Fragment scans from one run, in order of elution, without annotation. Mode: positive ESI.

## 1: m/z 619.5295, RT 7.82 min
619.527; 1.000 | 323.255; 0.297 | 324.255; 0.043 | 540.006; 0.029 | 475.995; 0.014 | 617.498; 0.012 | 477.989; 0.010 | 345.236; 0.009 | 319.261; 0.008 | 325.261; 0.008 | 558.019; 0.008 | 455.993; 0.008 | 226.958; 0.007 | 413.976; 0.007 | 617.325; 0.007 | 321.240; 0.006

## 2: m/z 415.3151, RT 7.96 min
415.315; 1.000 | 345.237; 0.114 | 413.323; 0.054 | 149.021; 0.024 | 149.092; 0.024

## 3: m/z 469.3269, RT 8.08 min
469.326; 1.000 | 104.990; 0.950 | 200.951; 0.277 | 409.309; 0.240 | 467.255; 0.101 | 193.081; 0.064 | 179.064; 0.063 | 123.041; 0.060 | 295.158; 0.060 | 466.536; 0.057 | 237.113; 0.056 | 467.228; 0.053 | 209.076; 0.052

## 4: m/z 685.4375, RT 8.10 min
685.437; 1.000 | 345.239; 0.019 | 619.529; 0.016 | 226.949; 0.014 | 415.316; 0.013 | 683.584; 0.012 | 343.223; 0.009 | 323.253; 0.009 | 158.962; 0.009 | 216.923; 0.008 | 548.468; 0.008 | 615.496; 0.008 | 683.517; 0.008 | 683.433; 0.008 | 481.233; 0.007 | 200.952; 0.006 | 618.555; 0.006

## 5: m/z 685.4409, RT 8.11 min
685.438; 1.000 | 345.237; 0.015 | 226.949; 0.014 | 619.531; 0.010 | 683.624; 0.009 | 683.537; 0.009 | 216.922; 0.007 | 615.495; 0.007 | 200.948; 0.006 | 481.213; 0.006 | 174.944; 0.006 | 683.793; 0.005

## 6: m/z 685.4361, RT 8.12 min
685.437; 1.000 | 226.949; 0.009 | 683.584; 0.007 | 619.527; 0.007 | 683.432; 0.007 | 683.532; 0.007 | 683.626; 0.006 | 415.316; 0.006 | 345.242; 0.006 | 218.919; 0.005

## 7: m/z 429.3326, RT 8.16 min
429.332; 1.000 | 158.962; 0.115 | 90.975; 0.108 | 226.951; 0.054 | 427.267; 0.016 | 427.342; 0.008

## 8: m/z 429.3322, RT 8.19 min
429.332; 1.000 | 90.975; 0.158 | 158.962; 0.130 | 226.950; 0.076 | 165.090; 0.045 | 427.264; 0.012 | 177.087; 0.012 | 99.041; 0.010 | 427.229; 0.010

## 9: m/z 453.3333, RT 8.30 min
187.035; 1.000 | 453.335; 0.138 | 188.038; 0.110 | 104.991; 0.031 | 205.042; 0.028 | 451.265; 0.028 | 193.081; 0.027 | 90.975; 0.023 | 237.107; 0.023 | 195.095; 0.021

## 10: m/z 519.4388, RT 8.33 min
519.440; 1.000 | 319.261; 0.160 | 516.516; 0.155 | 517.376; 0.125 | 517.340; 0.102 | 517.421; 0.070 | 123.039; 0.042 | 320.266; 0.039 | 293.139; 0.037 | 517.523; 0.034

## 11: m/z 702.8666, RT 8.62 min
226.950; 1.000 | 158.962; 0.190 | 362.926; 0.173 | 90.975; 0.075 | 294.938; 0.043 | 430.912; 0.039 | 227.952; 0.031

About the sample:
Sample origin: Homo sapiens
Acquired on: maXis
Preparation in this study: Fecal reference materials analysed by LC-QTOF (maXis) in positive polarity; blanks and pooled QC mix injected between sample batches.
Material: homogenized human fecal material
Method: positive polarity, maXis Q-TOF
Data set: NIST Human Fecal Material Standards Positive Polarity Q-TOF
